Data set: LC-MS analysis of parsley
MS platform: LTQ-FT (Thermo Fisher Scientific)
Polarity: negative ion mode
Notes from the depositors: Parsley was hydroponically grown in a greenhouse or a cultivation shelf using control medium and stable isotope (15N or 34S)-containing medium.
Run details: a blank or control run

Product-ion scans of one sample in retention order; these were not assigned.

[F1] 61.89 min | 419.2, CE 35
163.8 / 6 | 219.4 / 7 | 228.1 / 8 | 273.1 / 6 | 290.2 / 9 | 291.2 / 14 | 307.4 / 5 | 325.4 / 13 | 330.9 / 6 | 336.7 / 11 | 339.2 / 24 | 341.4 / 12 | 353.1 / 23 | 353.9 / 6 | 357.3 / 42 | 359.1 / 3 | 363.9 / 7 | 367.2 / 11 | 373.3 / 13 | 374.9 / 100 | 375.6 / 6 | 376.8 / 18 | 383.9 / 6 | 385.4 / 12 | 386.0 / 7 | 402.9 / 40 | 404.2 / 8 | 412.1 / 6

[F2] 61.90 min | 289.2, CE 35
271.2 / 100

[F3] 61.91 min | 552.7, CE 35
166.9 / 4 | 201.9 / 7 | 203.9 / 23 | 219.7 / 4 | 221.9 / 68 | 283.9 / 3 | 309.1 / 4 | 383.1 / 2 | 386.2 / 5 | 453.9 / 7 | 454.7 / 2 | 456.2 / 100 | 457.3 / 18 | 473.7 / 3 | 485.5 / 8 | 488.0 / 4 | 507.0 / 14 | 514.1 / 11 | 515.0 / 5 | 516.1 / 31 | 524.0 / 10 | 525.0 / 3 | 529.1 / 3 | 534.3 / 25 | 535.2 / 8 | 537.0 / 6 | 552.7 / 3

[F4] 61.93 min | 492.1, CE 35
445.5 / 27 | 446.5 / 4 | 454.3 / 58 | 455.3 / 44 | 456.3 / 100 | 473.8 / 3

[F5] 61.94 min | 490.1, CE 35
443.5 / 2 | 444.4 / 2 | 454.2 / 100

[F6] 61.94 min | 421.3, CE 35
199.7 / 8 | 208.9 / 7 | 213.0 / 3 | 229.3 / 6 | 234.4 / 7 | 255.1 / 4 | 271.0 / 4 | 281.3 / 3 | 295.1 / 3 | 308.9 / 6 | 325.4 / 13 | 339.4 / 37 | 341.4 / 4 | 343.8 / 6 | 351.9 / 5 | 356.7 / 28 | 357.4 / 89 | 358.2 / 8 | 373.4 / 7 | 374.5 / 20 | 375.2 / 100 | 377.0 / 15 | 383.2 / 6 | 384.1 / 7 | 385.3 / 53 | 386.4 / 23 | 403.1 / 23 | 411.3 / 9

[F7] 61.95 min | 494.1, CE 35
447.3 / 5 | 448.2 / 17 | 455.3 / 38 | 456.3 / 100 | 457.2 / 60 | 458.2 / 86 | 475.5 / 6 | 476.8 / 4

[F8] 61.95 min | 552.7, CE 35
174.1 / 5 | 203.9 / 16 | 220.0 / 11 | 221.9 / 97 | 222.9 / 6 | 326.2 / 4 | 418.3 / 5 | 420.3 / 7 | 424.9 / 8 | 454.2 / 4 | 455.3 / 6 | 456.3 / 100 | 457.3 / 7 | 462.5 / 5 | 467.4 / 5 | 478.0 / 11 | 484.4 / 5 | 506.1 / 6 | 508.4 / 13 | 509.1 / 8 | 514.5 / 8 | 515.5 / 15 | 516.3 / 31 | 517.3 / 18 | 535.0 / 21 | 535.9 / 8 | 537.9 / 3 | 550.8 / 5

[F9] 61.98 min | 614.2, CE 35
284.1 / 12 | 316.0 / 18 | 380.3 / 23 | 427.1 / 30 | 434.0 / 5 | 512.2 / 24 | 519.1 / 10 | 542.2 / 29 | 546.3 / 59 | 557.0 / 26 | 558.5 / 12 | 565.3 / 7 | 567.3 / 73 | 568.3 / 44 | 569.2 / 44 | 570.6 / 5 | 572.5 / 30 | 578.6 / 23 | 585.1 / 20 | 586.0 / 5 | 590.6 / 15 | 593.4 / 23 | 594.6 / 41 | 595.9 / 100 | 596.6 / 32 | 597.5 / 11 | 599.0 / 45

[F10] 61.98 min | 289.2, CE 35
271.2 / 100

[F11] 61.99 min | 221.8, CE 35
82.8 / 8 | 107.2 / 2 | 118.8 / 3 | 138.9 / 4 | 151.0 / 3 | 177.2 / 17 | 185.9 / 7 | 203.4 / 44 | 204.0 / 100 | 205.1 / 28 | 207.3 / 3 | 221.9 / 4

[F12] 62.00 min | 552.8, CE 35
201.7 / 5 | 203.8 / 14 | 219.9 / 10 | 221.2 / 11 | 221.9 / 77 | 255.3 / 5 | 293.0 / 3 | 425.4 / 6 | 431.2 / 2 | 454.7 / 3 | 455.4 / 3 | 456.3 / 100 | 457.4 / 7 | 463.2 / 2 | 467.9 / 2 | 473.5 / 3 | 478.8 / 3 | 493.2 / 3 | 506.6 / 5 | 509.5 / 3 | 514.1 / 7 | 515.2 / 4 | 516.2 / 21 | 517.3 / 2 | 532.0 / 4 | 534.6 / 16 | 535.3 / 8 | 543.4 / 4

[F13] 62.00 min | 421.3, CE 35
265.2 / 8 | 275.1 / 4 | 290.3 / 5 | 297.5 / 2 | 303.2 / 3 | 309.2 / 2 | 325.4 / 33 | 339.2 / 16 | 341.1 / 2 | 347.0 / 5 | 357.3 / 69 | 363.2 / 3 | 365.5 / 3 | 375.2 / 100 | 376.2 / 4 | 377.0 / 4 | 381.2 / 3 | 383.1 / 5 | 384.8 / 15 | 385.9 / 17 | 392.1 / 3 | 393.2 / 4 | 397.1 / 7 | 403.2 / 17 | 412.7 / 7 | 413.3 / 4 | 415.0 / 4

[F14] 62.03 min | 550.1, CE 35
201.9 / 19 | 219.9 / 76 | 258.1 / 4 | 295.1 / 2 | 411.1 / 3 | 417.8 / 6 | 427.0 / 2 | 454.3 / 100 | 464.8 / 3 | 476.6 / 4 | 477.7 / 3 | 478.9 / 5 | 481.9 / 2 | 483.1 / 4 | 503.9 / 12 | 505.1 / 3 | 507.0 / 2 | 512.2 / 3 | 514.3 / 42 | 515.5 / 3 | 531.5 / 11 | 532.5 / 3

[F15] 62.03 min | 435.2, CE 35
141.1 / 15 | 158.9 / 11 | 228.0 / 15 | 253.3 / 27 | 277.7 / 10 | 285.5 / 23 | 288.4 / 10 | 290.3 / 16 | 294.2 / 8 | 295.4 / 11 | 325.2 / 21 | 334.2 / 17 | 337.0 / 48 | 339.1 / 27 | 353.4 / 39 | 367.3 / 10 | 389.0 / 100 | 391.1 / 11 | 393.2 / 34 | 398.3 / 25 | 400.3 / 40 | 407.9 / 13 | 412.4 / 46 | 415.1 / 41 | 416.3 / 12 | 417.2 / 68 | 426.9 / 26 | 431.2 / 8

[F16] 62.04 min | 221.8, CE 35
177.2 / 9 | 194.1 / 4 | 203.8 / 100 | 205.3 / 10 | 221.8 / 15

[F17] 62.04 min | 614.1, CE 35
281.9 / 20 | 341.2 / 38 | 426.9 / 25 | 461.9 / 8 | 465.3 / 18 | 475.0 / 13 | 499.9 / 22 | 502.4 / 18 | 517.4 / 17 | 523.3 / 40 | 528.3 / 11 | 556.0 / 13 | 560.0 / 37 | 566.8 / 41 | 567.6 / 100 | 569.5 / 56 | 577.3 / 45 | 594.3 / 15 | 595.1 / 60 | 596.1 / 10 | 604.8 / 21 | 614.0 / 27

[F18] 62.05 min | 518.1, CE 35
282.3 / 3 | 322.4 / 13 | 392.4 / 4 | 397.0 / 10 | 421.4 / 7 | 425.1 / 9 | 425.8 / 6 | 445.5 / 9 | 446.3 / 54 | 450.1 / 11 | 454.2 / 14 | 455.2 / 27 | 472.2 / 28 | 474.0 / 6 | 482.1 / 100 | 482.8 / 8 | 491.1 / 4 | 499.1 / 6 | 500.0 / 19 | 517.8 / 8

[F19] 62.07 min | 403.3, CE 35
309.2 / 3 | 311.0 / 2 | 318.0 / 4 | 336.8 / 4 | 341.3 / 34 | 349.0 / 3 | 359.2 / 100 | 367.0 / 5 | 369.2 / 7 | 370.1 / 10 | 386.8 / 9 | 387.5 / 7

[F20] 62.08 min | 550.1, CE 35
201.9 / 10 | 219.9 / 49 | 379.3 / 2 | 454.3 / 100 | 482.1 / 5 | 503.9 / 4 | 514.2 / 20 | 532.0 / 8 | 533.1 / 2

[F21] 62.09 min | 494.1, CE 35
219.9 / 3 | 282.2 / 2 | 290.2 / 2 | 328.6 / 2 | 398.3 / 3 | 409.0 / 4 | 426.4 / 2 | 428.0 / 5 | 447.4 / 5 | 448.2 / 8 | 455.7 / 34 | 456.3 / 100 | 457.3 / 53 | 458.3 / 75 | 466.4 / 2 | 471.2 / 2 | 475.5 / 6 | 476.3 / 3 | 485.6 / 3

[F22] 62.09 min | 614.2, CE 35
410.3 / 23 | 439.2 / 20 | 468.1 / 33 | 468.8 / 24 | 493.3 / 61 | 511.2 / 14 | 518.2 / 42 | 518.9 / 22 | 523.2 / 16 | 524.0 / 19 | 542.5 / 7 | 546.1 / 11 | 552.9 / 20 | 556.3 / 9 | 563.3 / 100 | 565.0 / 30 | 568.0 / 50 | 570.5 / 29 | 577.0 / 40 | 589.2 / 25 | 593.0 / 87 | 593.9 / 52 | 596.3 / 77 | 597.4 / 25 | 599.7 / 16 | 605.6 / 51 | 614.5 / 76

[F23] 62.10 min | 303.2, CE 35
285.2 / 100

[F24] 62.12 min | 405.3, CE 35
291.4 / 8 | 301.5 / 2 | 311.2 / 4 | 341.4 / 40 | 351.3 / 3 | 359.3 / 100 | 361.2 / 8 | 367.3 / 5 | 369.2 / 11 | 370.1 / 11 | 387.2 / 9 | 396.3 / 2 | 398.6 / 4

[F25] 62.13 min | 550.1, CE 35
201.8 / 24 | 220.0 / 63 | 328.0 / 3 | 350.3 / 5 | 454.3 / 100 | 482.1 / 7 | 489.0 / 3 | 503.2 / 12 | 504.3 / 4 | 505.1 / 2 | 512.4 / 6 | 514.2 / 31 | 514.8 / 8 | 521.4 / 4 | 532.2 / 6 | 533.3 / 7 | 534.9 / 7 | 549.8 / 4

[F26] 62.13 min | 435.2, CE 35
162.8 / 11 | 203.8 / 11 | 228.9 / 55 | 289.1 / 16 | 300.0 / 16 | 321.5 / 17 | 335.6 / 24 | 339.2 / 77 | 346.8 / 17 | 349.2 / 25 | 353.2 / 47 | 355.3 / 20 | 357.4 / 10 | 359.2 / 13 | 361.1 / 24 | 371.7 / 11 | 373.3 / 22 | 389.2 / 89 | 391.1 / 25 | 397.4 / 12 | 399.3 / 73 | 401.4 / 10 | 405.6 / 24 | 407.3 / 18 | 416.9 / 100 | 418.0 / 29 | 420.5 / 10 | 426.2 / 43

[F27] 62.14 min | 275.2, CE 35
257.2 / 100

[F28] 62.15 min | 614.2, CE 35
206.1 / 8 | 316.3 / 16 | 330.1 / 7 | 386.9 / 18 | 518.3 / 7 | 526.4 / 31 | 527.0 / 23 | 546.8 / 26 | 552.9 / 25 | 556.9 / 11 | 566.0 / 4 | 567.7 / 100 | 568.3 / 82 | 570.5 / 18 | 578.3 / 21 | 586.0 / 10 | 589.2 / 8 | 594.7 / 26 | 595.7 / 22 | 596.7 / 69 | 614.0 / 8

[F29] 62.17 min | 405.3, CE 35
293.1 / 3 | 309.2 / 2 | 317.2 / 3 | 334.2 / 5 | 341.4 / 54 | 345.0 / 3 | 351.3 / 7 | 358.7 / 9 | 359.3 / 100 | 361.1 / 6 | 369.2 / 22 | 370.2 / 7 | 387.0 / 13 | 388.4 / 5 | 405.1 / 2

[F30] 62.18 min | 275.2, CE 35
257.1 / 100

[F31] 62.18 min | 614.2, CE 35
448.2 / 24 | 478.1 / 17 | 508.1 / 6 | 518.3 / 51 | 525.7 / 7 | 529.1 / 10 | 536.4 / 23 | 555.4 / 64 | 567.9 / 100 | 568.9 / 18 | 570.3 / 57 | 578.3 / 66 | 582.0 / 48 | 584.1 / 47 | 593.9 / 8 | 595.5 / 82 | 596.5 / 40 | 605.4 / 47

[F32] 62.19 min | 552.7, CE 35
167.0 / 3 | 202.7 / 3 | 203.8 / 20 | 219.8 / 3 | 221.9 / 67 | 281.8 / 5 | 416.8 / 3 | 424.5 / 2 | 454.5 / 7 | 456.3 / 100 | 457.3 / 6 | 458.4 / 2 | 463.7 / 8 | 464.9 / 5 | 481.2 / 5 | 491.1 / 4 | 506.2 / 10 | 507.9 / 4 | 509.0 / 3 | 509.7 / 9 | 514.0 / 19 | 514.8 / 3 | 516.2 / 8 | 517.4 / 12 | 521.5 / 2 | 523.5 / 6 | 527.2 / 5 | 534.4 / 8

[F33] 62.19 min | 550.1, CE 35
204.1 / 3 | 220.0 / 8 | 221.4 / 7 | 222.0 / 44 | 376.0 / 3 | 405.4 / 6 | 436.4 / 2 | 442.2 / 6 | 455.3 / 5 | 456.4 / 100 | 466.2 / 2 | 481.9 / 3 | 483.5 / 4 | 489.0 / 3 | 505.7 / 10 | 506.3 / 5 | 509.1 / 2 | 514.3 / 11 | 516.1 / 21 | 528.6 / 4 | 535.0 / 8

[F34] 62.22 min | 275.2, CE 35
257.2 / 100 | 259.3 / 2

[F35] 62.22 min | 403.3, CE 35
142.8 / 7 | 190.9 / 5 | 215.2 / 12 | 225.1 / 7 | 261.3 / 9 | 287.3 / 4 | 289.3 / 11 | 291.1 / 9 | 298.7 / 4 | 307.0 / 7 | 307.6 / 7 | 311.1 / 7 | 335.0 / 4 | 339.3 / 52 | 345.2 / 6 | 357.2 / 56 | 359.1 / 6 | 360.4 / 11 | 365.1 / 14 | 366.4 / 17 | 367.2 / 100 | 368.4 / 10 | 375.1 / 8 | 383.5 / 6 | 385.3 / 43 | 386.0 / 4 | 387.5 / 11 | 397.5 / 11

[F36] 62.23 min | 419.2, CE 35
159.1 / 2 | 245.1 / 3 | 276.9 / 2 | 287.3 / 3 | 290.7 / 4 | 299.2 / 2 | 305.1 / 3 | 329.1 / 5 | 337.2 / 7 | 355.4 / 60 | 373.3 / 100 | 374.0 / 6 | 374.9 / 3 | 375.7 / 3 | 376.7 / 4 | 384.1 / 16 | 389.4 / 3 | 401.3 / 11 | 403.8 / 3 | 415.0 / 3

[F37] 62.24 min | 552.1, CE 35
202.9 / 4 | 203.8 / 26 | 220.0 / 7 | 221.9 / 87 | 392.1 / 4 | 395.8 / 4 | 453.1 / 8 | 454.2 / 5 | 456.3 / 100 | 462.2 / 3 | 463.4 / 7 | 473.7 / 3 | 478.0 / 5 | 485.0 / 3 | 492.9 / 17 | 505.2 / 8 | 505.9 / 9 | 507.4 / 4 | 513.0 / 4 | 514.3 / 6 | 516.3 / 29 | 529.0 / 3 | 533.8 / 38 | 534.9 / 22 | 543.4 / 14

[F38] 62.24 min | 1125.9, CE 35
1052.7 / 49 | 1061.9 / 16 | 1099.4 / 29 | 1108.5 / 39 | 1111.8 / 100

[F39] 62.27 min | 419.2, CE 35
219.4 / 3 | 305.2 / 4 | 321.3 / 2 | 328.1 / 3 | 337.2 / 10 | 339.2 / 3 | 351.2 / 9 | 355.4 / 39 | 357.5 / 2 | 373.2 / 100 | 374.7 / 4 | 375.8 / 7 | 378.0 / 3 | 382.6 / 4 | 384.3 / 8 | 399.5 / 3 | 401.0 / 16 | 403.4 / 5 | 410.9 / 4

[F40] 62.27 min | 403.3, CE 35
160.8 / 5 | 173.3 / 5 | 177.1 / 4 | 197.2 / 5 | 213.4 / 3 | 225.0 / 4 | 233.5 / 7 | 241.6 / 3 | 247.3 / 4 | 267.0 / 9 | 285.0 / 3 | 289.1 / 14 | 297.0 / 3 | 307.0 / 12 | 308.0 / 5 | 311.2 / 11 | 313.3 / 6 | 319.3 / 4 | 339.3 / 100 | 341.4 / 4 | 343.4 / 8 | 351.2 / 3 | 357.2 / 61 | 359.2 / 12 | 367.2 / 96 | 368.1 / 6 | 385.0 / 62 | 397.4 / 16

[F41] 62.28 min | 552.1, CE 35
203.9 / 20 | 220.0 / 3 | 221.9 / 60 | 225.1 / 4 | 257.9 / 2 | 454.9 / 6 | 456.3 / 100 | 460.2 / 4 | 505.9 / 8 | 508.4 / 3 | 514.4 / 12 | 516.4 / 19 | 534.0 / 12 | 535.7 / 5

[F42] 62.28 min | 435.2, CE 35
210.0 / 4 | 239.0 / 5 | 245.0 / 3 | 277.3 / 5 | 285.3 / 6 | 286.9 / 3 | 288.8 / 4 | 298.1 / 12 | 321.2 / 11 | 335.4 / 5 | 339.2 / 15 | 349.7 / 3 | 351.2 / 5 | 353.3 / 15 | 371.9 / 7 | 373.1 / 24 | 376.2 / 7 | 377.4 / 7 | 389.1 / 100 | 390.9 / 13 | 392.3 / 6 | 398.4 / 10 | 400.3 / 45 | 417.0 / 37 | 417.8 / 6 | 419.3 / 10 | 420.1 / 21 | 426.0 / 20

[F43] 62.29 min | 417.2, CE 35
162.6 / 3 | 195.0 / 4 | 227.0 / 6 | 231.0 / 2 | 247.2 / 3 | 322.4 / 5 | 337.1 / 3 | 342.9 / 16 | 349.1 / 4 | 353.3 / 100 | 355.3 / 4 | 363.4 / 5 | 371.2 / 72 | 372.9 / 18 | 380.2 / 2 | 381.4 / 11 | 389.2 / 6 | 397.9 / 6 | 399.3 / 40 | 417.1 / 9

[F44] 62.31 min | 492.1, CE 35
407.0 / 3 | 445.4 / 19 | 446.4 / 5 | 454.2 / 50 | 455.3 / 39 | 456.3 / 100

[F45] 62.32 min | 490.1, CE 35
443.7 / 3 | 454.2 / 100

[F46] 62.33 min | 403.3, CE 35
213.2 / 3 | 243.0 / 3 | 261.1 / 7 | 275.4 / 10 | 292.8 / 2 | 295.3 / 2 | 307.2 / 5 | 311.0 / 6 | 319.0 / 4 | 339.3 / 48 | 349.2 / 2 | 353.6 / 5 | 357.1 / 74 | 358.8 / 5 | 365.1 / 9 | 367.1 / 100 | 368.2 / 4 | 369.5 / 6 | 375.7 / 10 | 385.1 / 25 | 399.6 / 4

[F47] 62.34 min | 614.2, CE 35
239.0 / 9 | 271.0 / 13 | 371.3 / 4 | 384.5 / 10 | 407.4 / 12 | 423.2 / 3 | 463.4 / 3 | 464.6 / 9 | 470.0 / 8 | 524.6 / 5 | 525.3 / 12 | 540.2 / 16 | 550.7 / 11 | 568.2 / 100 | 570.8 / 4 | 586.9 / 18 | 592.4 / 8 | 595.6 / 79 | 596.5 / 25 | 597.5 / 7

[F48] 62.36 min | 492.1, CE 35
407.1 / 2 | 445.5 / 11 | 446.3 / 5 | 454.3 / 40 | 455.2 / 30 | 456.3 / 100

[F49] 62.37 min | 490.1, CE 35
454.2 / 100

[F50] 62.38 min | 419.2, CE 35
180.1 / 2 | 245.2 / 4 | 276.4 / 2 | 283.5 / 6 | 297.2 / 5 | 329.0 / 2 | 337.6 / 10 | 351.0 / 3 | 355.3 / 67 | 373.2 / 100 | 375.4 / 3 | 376.6 / 3 | 383.2 / 2 | 391.2 / 4 | 401.1 / 28 | 401.9 / 5 | 411.3 / 2 | 415.4 / 3

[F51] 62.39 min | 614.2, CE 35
413.3 / 38 | 454.3 / 24 | 469.2 / 27 | 517.8 / 33 | 528.5 / 34 | 546.4 / 44 | 551.0 / 35 | 554.2 / 89 | 555.9 / 14 | 568.0 / 100 | 570.3 / 26 | 571.5 / 18 | 573.0 / 52 | 577.5 / 32 | 578.4 / 92 | 582.3 / 38 | 583.3 / 38 | 584.5 / 56 | 596.0 / 18
